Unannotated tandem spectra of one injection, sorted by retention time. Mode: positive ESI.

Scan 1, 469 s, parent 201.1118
m/z        norm. int.
---------------------
183.0856   999
129.0607   892
111.0898   288
147.0279   66
169.0108   55
101.1174   36
155.0389   35
157.1211   25
165.1452   22
153.1442   22

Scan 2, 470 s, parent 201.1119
m/z        norm. int.
---------------------
183.0482   999
129.0766   997
111.0893   284
147.0431   74
168.9982   64
155.0162   41
101.1014   40
165.0396   36
157.0428   31
173.1606   23

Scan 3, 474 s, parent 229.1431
m/z        norm. int.
---------------------
211.1615   999
147.0877   408
129.1022   341
193.1313   106
111.1383   82
83.1111    50
141.1055   49
197.1336   27
183.0769   24

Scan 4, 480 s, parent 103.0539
m/z        norm. int.
---------------------
85.0444    999
71.0763    135

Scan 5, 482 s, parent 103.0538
m/z        norm. int.
---------------------
85.0733    999
77.1092    55
86.1020    50
71.0741    41

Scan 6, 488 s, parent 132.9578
m/z        norm. int.
---------------------
88.9835    999
101.0264   445
105.1212   205
88.0830    81
115.0504   72
90.0246    53
97.0748    43
116.1451   22

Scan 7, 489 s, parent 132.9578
m/z        norm. int.
---------------------
88.9841    999
101.0367   452
105.1000   189
87.0480    177
88.0489    94
115.0747   67
89.9853    49
97.1243    37
91.0648    32
73.0596    27

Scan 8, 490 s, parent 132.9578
m/z        norm. int.
---------------------
88.9567    999
101.0110   464
87.0802    179
105.0635   145
88.0424    71
115.0085   55
97.1141    40
89.9824    39

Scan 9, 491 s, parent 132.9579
m/z        norm. int.
---------------------
88.9626    999
101.0359   498
87.0963    188
105.0400   149
88.0411    96
115.0341   79
96.9636    41
91.1253    24

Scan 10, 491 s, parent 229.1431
m/z        norm. int.
---------------------
211.1512   999
147.0620   444
129.1036   329
193.1188   101
111.1106   68
141.1050   55
83.0978    43
197.0412   30
185.0116   23
187.1428   22

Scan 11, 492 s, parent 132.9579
m/z        norm. int.
---------------------
88.9628    999
101.0031   435
87.0650    189
105.0594   152
88.0272    81
115.1279   60
97.0569    48
90.0558    47

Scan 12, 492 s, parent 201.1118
m/z        norm. int.
---------------------
183.0914   999
129.0607   965
111.1168   297
155.0564   75
147.0472   63
169.0269   52
101.1131   41
170.9955   38
157.0161   35
173.1682   28

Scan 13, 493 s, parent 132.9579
m/z        norm. int.
---------------------
88.9436    999
101.0030   465
87.1223    155
105.1401   152
88.0250    101
90.0282    44
115.1081   40
91.0902    39
96.9946    38

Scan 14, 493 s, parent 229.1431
m/z        norm. int.
---------------------
211.1389   999
147.0838   423
129.1017   359
193.1354   127
111.0800   59
141.1442   47
83.1123    46
196.9857   35
199.0620   25
101.1109   23

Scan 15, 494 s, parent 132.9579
m/z        norm. int.
---------------------
88.9735    999
101.0118   440
87.0555    181
105.0810   168
88.0371    80
97.0743    56
115.1394   47
90.0210    33
91.0431    30
119.0835   20

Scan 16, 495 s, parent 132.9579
m/z        norm. int.
---------------------
88.9647    999
101.0337   476
87.0827    172
105.1009   163
115.0979   47
97.0465    33
90.0961    25

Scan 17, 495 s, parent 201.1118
m/z        norm. int.
---------------------
183.1119   999
129.0922   889
111.0887   266
155.1446   72
147.0988   65
169.0138   44
101.1000   43
173.1121   28
171.0845   27
157.0048   24

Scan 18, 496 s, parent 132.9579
m/z        norm. int.
---------------------
88.9664    999
101.0446   454
105.0968   169
88.0289    85
115.1394   59
90.0104    42
73.0944    21

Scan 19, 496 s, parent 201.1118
m/z        norm. int.
---------------------
183.0783   999
129.0496   952
111.0805   297
155.0271   94
147.0759   80
170.9926   45
101.1337   39
169.0571   37
165.0940   30
173.0485   28

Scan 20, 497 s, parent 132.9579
m/z        norm. int.
---------------------
88.9512    999
101.0140   495
105.0759   200
87.1076    181
88.0421    99
115.0340   90
90.0252    41
97.1234    39

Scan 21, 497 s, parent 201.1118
m/z        norm. int.
---------------------
183.1037   999
129.0818   922
111.1082   289
155.0478   81
147.0399   73
101.0720   48
169.0591   45
171.1122   39
157.0527   28
153.0922   27

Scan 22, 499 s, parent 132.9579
m/z        norm. int.
---------------------
89.0063    999
101.0285   414
105.1077   190
88.0825    81
90.0905    39
97.0778    37

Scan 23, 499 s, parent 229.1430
m/z        norm. int.
---------------------
211.1042   999
147.0821   475
129.1033   365
193.1218   120
141.1188   41
197.0488   30
183.0334   29
185.1659   27
199.0186   25

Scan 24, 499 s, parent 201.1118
m/z        norm. int.
---------------------
183.0716   999
129.0822   928
111.0676   280
155.0283   94
147.0300   65
168.9863   60
171.0056   44
101.1128   42
157.0674   31
173.0979   30

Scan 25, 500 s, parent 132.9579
m/z        norm. int.
---------------------
88.9793    999
101.0214   460
87.1164    156
105.0875   145
88.0546    85
86.0848    84
115.1262   50
97.0423    46
91.0449    35
90.0679    30

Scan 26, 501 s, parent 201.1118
m/z        norm. int.
---------------------
183.1255   999
129.1105   986
111.1299   287
155.0641   92
147.0918   67
169.0701   52
171.0770   43
157.0229   26
153.1498   21
165.1166   21

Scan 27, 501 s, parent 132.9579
m/z        norm. int.
---------------------
88.9970    999
101.0624   477
105.0717   170
87.0917    168
88.1109    82
90.0611    47
115.1297   43
91.0989    30
97.1317    28

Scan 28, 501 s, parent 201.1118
m/z        norm. int.
---------------------
183.1227   999
129.0820   923
111.0892   286
155.1354   100
147.0648   60
169.0633   48
171.0736   39
101.1024   32
157.0677   21
165.1613   20

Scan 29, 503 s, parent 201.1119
m/z        norm. int.
---------------------
183.1025   999
129.0856   908
111.0991   279
155.0555   119
147.0830   66
169.0449   48
171.0054   46
101.0722   37
173.1522   29
157.1011   27

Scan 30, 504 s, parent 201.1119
m/z        norm. int.
---------------------
183.0719   999
129.0869   887
111.0911   287
155.0312   97
147.0675   69
170.9990   45
169.0693   39
101.1106   36
165.1183   30
157.0800   25

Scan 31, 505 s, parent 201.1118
m/z        norm. int.
---------------------
183.0608   999
129.0537   915
111.0873   272
155.0375   112
147.0707   78
170.9900   52
169.0326   52
157.0891   32
173.0534   32
101.1208   26

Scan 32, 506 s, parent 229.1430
m/z        norm. int.
---------------------
211.1180   999
147.0667   455
129.1012   330
193.1115   108
111.0774   61
199.0231   50
141.0773   44
197.0141   43
185.0665   38
201.1842   22

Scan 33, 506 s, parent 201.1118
m/z        norm. int.
---------------------
183.1156   999
129.0853   934
111.0848   267
155.0395   119
147.0557   79
171.0459   64
169.0720   47
101.1377   42
173.1320   34
153.1082   26

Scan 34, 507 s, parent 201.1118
m/z        norm. int.
---------------------
183.0839   999
129.0949   965
111.0624   292
155.0414   148
147.0685   74
170.9792   70
169.1067   56
101.0935   40
183.7774   35
173.0666   29

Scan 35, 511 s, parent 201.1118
m/z        norm. int.
---------------------
183.0879   999
129.0753   871
111.0938   266
155.0379   158
171.0676   83
147.1025   69
169.0488   58
101.1094   38
173.1371   36
157.0091   35

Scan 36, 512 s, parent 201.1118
m/z        norm. int.
---------------------
183.1059   999
129.0808   910
111.1039   273
155.0594   152
170.9928   80
147.0441   70
169.0208   45
101.1073   38
157.0542   38
165.1380   27

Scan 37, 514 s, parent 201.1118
m/z        norm. int.
---------------------
183.0796   999
129.0572   929
111.0735   288
155.0297   156
170.9757   77
147.0253   62
169.0285   52
101.0894   38
173.0857   33
157.0182   28

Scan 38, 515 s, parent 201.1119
m/z        norm. int.
---------------------
183.1035   999
129.1066   957
111.0858   266
155.0672   136
147.0323   63
171.0410   57
169.0628   56
101.0938   43
173.0552   39
165.1172   25

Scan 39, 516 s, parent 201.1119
m/z        norm. int.
---------------------
183.1104   999
129.0772   942
111.0977   302
155.0500   127
147.0858   84
169.0099   71
171.0074   68
101.1082   47
173.1194   37
157.0951   32

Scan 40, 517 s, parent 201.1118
m/z        norm. int.
---------------------
183.0927   999
129.0609   931
111.0572   288
155.0149   103
147.0585   64
171.0224   54
169.0853   51
101.1193   36
173.0603   36
165.1656   25

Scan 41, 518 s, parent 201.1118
m/z        norm. int.
---------------------
183.0875   999
129.0817   925
111.1070   282
155.0309   113
168.9882   68
147.0623   64
171.0138   63
101.1208   41
157.0699   38
173.1154   34

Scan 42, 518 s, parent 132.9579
m/z        norm. int.
---------------------
89.0060    999
101.0397   524
105.0866   197
87.0941    157
88.0831    78
115.1277   49
90.0337    35
91.1157    34

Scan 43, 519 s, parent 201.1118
m/z        norm. int.
---------------------
183.1168   999
129.0778   953
111.1151   283
155.0740   112
147.1159   75
169.0514   50
171.0017   48
101.1029   41
173.1765   34
157.0241   23

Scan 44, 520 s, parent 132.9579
m/z        norm. int.
---------------------
88.9987    999
101.0407   557
87.0333    147
86.0848    110
115.0879   70
88.0514    56
90.0110    49
97.0701    27

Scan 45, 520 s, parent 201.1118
m/z        norm. int.
---------------------
183.0882   999
129.0772   875
111.0895   280
155.0659   97
147.0798   59
171.0322   56
169.0110   55
173.1455   36
101.1265   36
157.0014   25

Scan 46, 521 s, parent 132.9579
m/z        norm. int.
---------------------
88.9812    999
101.0510   529
105.1065   204
87.0988    177
88.0211    74
115.0978   53
90.0535    40
97.0914    34
91.1183    29

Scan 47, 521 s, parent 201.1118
m/z        norm. int.
---------------------
183.1176   999
129.0818   911
111.0901   291
155.0655   89
147.0890   68
169.0134   56
171.0542   51
101.0959   47
156.9778   31
173.0918   28

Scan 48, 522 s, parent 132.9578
m/z        norm. int.
---------------------
88.9709    999
101.0279   450
105.0719   176
87.0424    133
86.0699    82
88.0575    68
115.0907   44
90.0815    37

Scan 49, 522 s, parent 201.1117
m/z        norm. int.
---------------------
183.1128   999
129.0867   862
111.1000   240
155.0641   87
147.0849   73
169.0347   49
171.1836   38
101.1284   37
173.1046   26
165.1390   24

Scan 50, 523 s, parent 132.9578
m/z        norm. int.
---------------------
88.9796    999
101.0617   574
105.1020   198
87.1002    149
88.0738    63
115.1200   51
91.1028    31
97.0799    25

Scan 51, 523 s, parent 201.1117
m/z        norm. int.
---------------------
183.1032   999
129.0388   856
111.0847   287
155.0559   73
147.0823   65
169.0292   52
101.1098   34
171.0091   34
173.0719   33
157.0185   25

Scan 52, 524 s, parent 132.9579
m/z        norm. int.
---------------------
88.9948    999
101.0309   567
105.0801   192
87.0749    158
88.0283    78
115.0584   43
91.0676    33
90.0267    31
97.0196    24

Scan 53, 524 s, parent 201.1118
m/z        norm. int.
---------------------
183.0862   999
129.0700   960
111.0601   292
155.0363   77
168.9869   68
147.0744   66
171.0729   38
101.1334   37
184.0907   35
173.1031   34

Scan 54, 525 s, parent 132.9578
m/z        norm. int.
---------------------
88.9801    999
101.0564   611
105.1151   193
87.0608    121
88.0855    70
115.1569   57
90.1217    42
91.0584    22

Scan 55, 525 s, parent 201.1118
m/z        norm. int.
---------------------
183.1125   999
129.1030   961
111.1075   283
155.0831   76
147.1157   72
184.1734   59
169.0703   54
101.1346   44
170.9439   34
165.1310   31

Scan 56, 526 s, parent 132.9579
m/z        norm. int.
---------------------
88.9821    999
101.0000   525
105.0852   211
88.0627    67
115.0221   59
97.0280    31
91.0675    28
89.9694    22

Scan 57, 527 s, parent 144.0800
m/z        norm. int.
---------------------
112.0831   999
126.1267   561
117.1216   539
84.0529    384
101.0582   201
128.0561   56
84.9777    52
113.1072   50
96.0159    43
103.1183   41

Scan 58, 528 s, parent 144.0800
m/z        norm. int.
---------------------
117.1294   999
101.0689   216
113.1100   115
129.1099   94
74.0864    93
102.0997   67
119.0453   32
103.1219   29
130.1506   27
128.0422   26

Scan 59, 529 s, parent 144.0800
m/z        norm. int.
---------------------
117.1068   999
127.1247   750
126.1398   416
116.0751   127
101.0622   115
102.0833   83
113.0935   58
100.0332   45
86.0210    37
115.0860   22

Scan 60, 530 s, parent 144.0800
m/z        norm. int.
---------------------
127.0273   999
112.0792   625
99.0976    200
102.1189   110
128.1471   47
118.0874   37
70.1036    22
115.0106   21

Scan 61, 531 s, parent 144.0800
m/z        norm. int.
---------------------
117.1118   999
127.1138   548
118.0986   253
116.1509   236
126.0196   129
115.1179   91
102.0043   64
96.0983    58
100.9882   54
75.0477    40

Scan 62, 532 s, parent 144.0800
m/z        norm. int.
---------------------
117.0863   999
127.1577   826
126.1365   344
99.0858    235
101.0359   154
118.0100   132
103.0881   73
85.0786    62
116.0953   43
74.0130    39

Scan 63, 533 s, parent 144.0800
m/z        norm. int.
---------------------
127.1587   999
117.0653   843
112.0676   384
98.1341    264
126.1409   193
101.1059   90
85.0307    84
115.1270   30
60.0580    20

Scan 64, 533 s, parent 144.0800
m/z        norm. int.
---------------------
127.0624   999
99.0658    309
112.1436   308
117.1089   251
126.0874   72
127.9294   65
114.9530   59
100.0963   49
116.1213   42
129.0692   34

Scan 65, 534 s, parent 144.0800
m/z        norm. int.
---------------------
127.0409   999
112.1284   289
99.1242    236
126.0709   200
116.0508   81
101.0500   38
114.1171   34
85.0887    34
100.0488   27
102.0398   24

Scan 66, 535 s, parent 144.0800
m/z        norm. int.
---------------------
127.0750   999
99.0465    292
117.1561   243
116.1576   220
101.0652   144
85.1110    52
58.0533    27
118.1569   25
115.1286   25
109.0536   24

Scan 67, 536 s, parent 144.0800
m/z        norm. int.
---------------------
127.0866   999
99.1264    424
117.1406   174
126.1544   171
101.0422   84
102.1369   81
85.0635    61
70.0379    34
113.0823   32
103.0638   32

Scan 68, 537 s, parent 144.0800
m/z        norm. int.
---------------------
127.0335   999
112.0678   647
98.1036    478
99.1238    359
126.0793   294
101.0808   185
102.0188   100
111.0891   87
113.0904   73
115.0564   68

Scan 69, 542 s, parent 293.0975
m/z        norm. int.
---------------------
247.1462   999
275.1947   94
134.1349   56
261.1947   38
249.1896   31

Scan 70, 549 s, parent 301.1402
m/z        norm. int.
---------------------
245.1313   999
257.1283   324
283.2315   179
255.1588   161
171.0297   92
269.2065   82
256.2201   72
200.9776   60
258.1548   46
284.3205   37

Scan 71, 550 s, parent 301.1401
m/z        norm. int.
---------------------
245.1426   999
257.0830   333
283.1399   185
255.1115   164
170.9777   110
200.9512   73
269.1530   73
256.1423   73
241.1657   51
284.2146   40

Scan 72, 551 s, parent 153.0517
m/z        norm. int.
---------------------
135.1355   999
121.0303   831
125.0927   571
83.0368    98
95.0584    82
109.1503   70
139.0669   56
136.1085   55
117.1060   40
110.1086   33

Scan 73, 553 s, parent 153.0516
m/z        norm. int.
---------------------
121.0428   999
135.0530   883
125.0920   519
107.1341   176
93.1217    125
138.9941   89
97.1279    84
79.0931    37
136.1534   37
137.1300   26

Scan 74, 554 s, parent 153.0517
m/z        norm. int.
---------------------
135.0800   999
121.0743   950
125.1179   582
93.1215    161
139.1166   90
136.1689   65
83.1157    62
110.0761   46
123.1264   41
108.0234   28

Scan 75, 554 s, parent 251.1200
m/z        norm. int.
---------------------
223.0386   999
219.0176   208
233.1280   136
204.9778   89
191.1447   68
207.0974   52
209.0938   41
206.1754   33
193.2154   27
237.1097   24

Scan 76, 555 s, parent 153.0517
m/z        norm. int.
---------------------
135.1116   999
121.0839   991
125.0714   525
107.1087   161
139.1596   150
93.0926    104
136.1382   68
81.0941    57
110.1449   27
122.1244   21

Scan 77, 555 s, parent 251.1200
m/z        norm. int.
---------------------
223.0252   999
219.0555   205
233.1582   135
205.0271   102
191.0480   70
207.1545   44
208.9188   34
215.2083   30
237.1254   29
194.1605   27

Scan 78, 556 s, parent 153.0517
m/z        norm. int.
---------------------
121.0872   999
135.0810   795
125.1089   494
111.1304   143
139.1019   80
136.1639   45
122.0368   36

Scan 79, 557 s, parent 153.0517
m/z        norm. int.
---------------------
121.0792   999
135.0726   990
125.0544   628
111.1308   219
107.0936   218
93.1101    139
139.0323   95
97.1226    63
136.0831   54
110.1060   41

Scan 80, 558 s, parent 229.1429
m/z        norm. int.
---------------------
211.1474   999
147.0932   448
129.1013   347
193.2126   104
197.0763   41
83.0959    38
201.0616   31
141.1296   31
187.1939   27
186.1032   22

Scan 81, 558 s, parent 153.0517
m/z        norm. int.
---------------------
121.0632   999
135.0685   967
125.0607   470
111.1110   190
93.0603    106
138.8965   85
109.1341   84
95.1183    64
136.0448   43
111.9417   32

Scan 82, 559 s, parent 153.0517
m/z        norm. int.
---------------------
121.0721   999
135.1052   901
125.1125   512
111.1115   180
107.1278   166
139.0504   67
136.1344   64
95.1291    63
123.0021   32
110.0663   21

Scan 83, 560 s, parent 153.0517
m/z        norm. int.
---------------------
121.0337   999
135.0644   975
125.0574   475
111.1314   159
107.1142   96
139.0765   94
123.0770   38
81.0799    37
136.0199   35
79.0540    25

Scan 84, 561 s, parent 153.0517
m/z        norm. int.
---------------------
121.0277   999
135.0713   689
125.0821   423
107.1100   153
138.9155   92
109.1403   74
122.9965   61
97.0957    49
136.1197   37
95.0555    35

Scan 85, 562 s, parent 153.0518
m/z        norm. int.
---------------------
121.0732   999
135.1038   741
125.1266   410
111.1237   159
107.0894   100
139.1333   68
123.1360   55
95.0329    50
136.1396   40

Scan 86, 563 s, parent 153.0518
m/z        norm. int.
---------------------
121.0778   999
135.1115   694
125.1052   374
107.1248   96
93.0952    92
139.0530   81
81.0786    53
83.1199    33
136.1009   30
123.0806   22

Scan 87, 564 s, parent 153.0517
m/z        norm. int.
---------------------
121.0442   999
135.0774   702
125.0562   371
111.0890   129
107.0733   100
109.1077   83
139.1760   58
97.1152    54
123.1139   45
136.1452   43

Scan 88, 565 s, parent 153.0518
m/z        norm. int.
---------------------
121.0428   999
135.0528   662
125.0428   395
111.0896   193
107.0813   120
139.0518   75
93.0942    71
109.0637   62
97.1049    49
136.1177   40

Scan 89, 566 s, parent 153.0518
m/z        norm. int.
---------------------
121.0463   999
135.0408   766
125.0574   406
107.1120   172
93.0890    144
109.1073   123
139.0378   79
83.0906    58
136.0618   42
79.0243    24

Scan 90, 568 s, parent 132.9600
m/z        norm. int.
---------------------
88.9380    999
100.9851   324
105.0715   103
87.0513    100
88.0546    45
90.0106    25
115.0500   22

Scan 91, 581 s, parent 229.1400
m/z        norm. int.
---------------------
211.1712   999
185.0990   517
147.0633   457
129.1123   370
157.0983   175
193.1620   123
181.1126   122
111.1175   76
186.1967   60
197.0109   55

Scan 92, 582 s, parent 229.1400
m/z        norm. int.
---------------------
211.1115   999
147.0462   462
185.0289   430
129.0559   389
157.0784   158
193.1168   130
111.1272   74
181.1100   66
186.0662   56
196.9843   53

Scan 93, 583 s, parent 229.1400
m/z        norm. int.
---------------------
211.1006   999
147.0592   450
129.0891   409
185.0629   338
157.0793   162
193.1092   122
111.0916   58
197.0889   55
186.0377   53
83.1064    48

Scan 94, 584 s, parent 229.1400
m/z        norm. int.
---------------------
211.0836   999
147.0539   454
129.0894   363
185.0285   275
193.0830   133
157.0345   102
186.0657   52
141.0457   45
197.0901   39
201.1717   38

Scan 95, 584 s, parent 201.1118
m/z        norm. int.
---------------------
183.0898   999
129.0565   841
111.0652   270
169.0517   78
147.0410   67
184.0922   67
155.1356   46
157.1167   39
173.0761   36
171.0477   32

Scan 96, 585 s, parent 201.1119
m/z        norm. int.
---------------------
183.1207   999
129.1288   855
111.1003   283
169.0503   77
147.0337   75
184.1693   64
173.1211   40
155.0939   39
101.1379   33
171.0430   32

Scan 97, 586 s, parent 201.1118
m/z        norm. int.
---------------------
183.0999   999
129.0493   909
111.0554   252
169.0282   86
147.0702   61
184.1374   55
173.0596   51
101.0859   47
155.0616   45
170.9927   35

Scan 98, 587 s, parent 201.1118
m/z        norm. int.
---------------------
183.1062   999
129.0675   879
111.0785   260
169.0258   97
147.1030   58
157.0303   42
173.0794   42
155.1308   40
171.1484   36
184.1003   36

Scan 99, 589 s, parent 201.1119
m/z        norm. int.
---------------------
183.0673   999
129.0655   921
111.0773   262
169.0710   89
147.0265   64
173.0792   54
101.1123   45
155.1675   37
171.0655   36
157.1211   34

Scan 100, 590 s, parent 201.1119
m/z        norm. int.
---------------------
183.0806   999
129.0779   865
111.0704   273
169.0284   102
147.0856   61
173.1220   60
155.0345   46
101.1118   41
157.0750   38
170.9853   33

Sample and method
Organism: Homo sapiens
Instrument: LTQ Orbitrap Velos (Thermo Scientific)
Material: maternal plasma
Study: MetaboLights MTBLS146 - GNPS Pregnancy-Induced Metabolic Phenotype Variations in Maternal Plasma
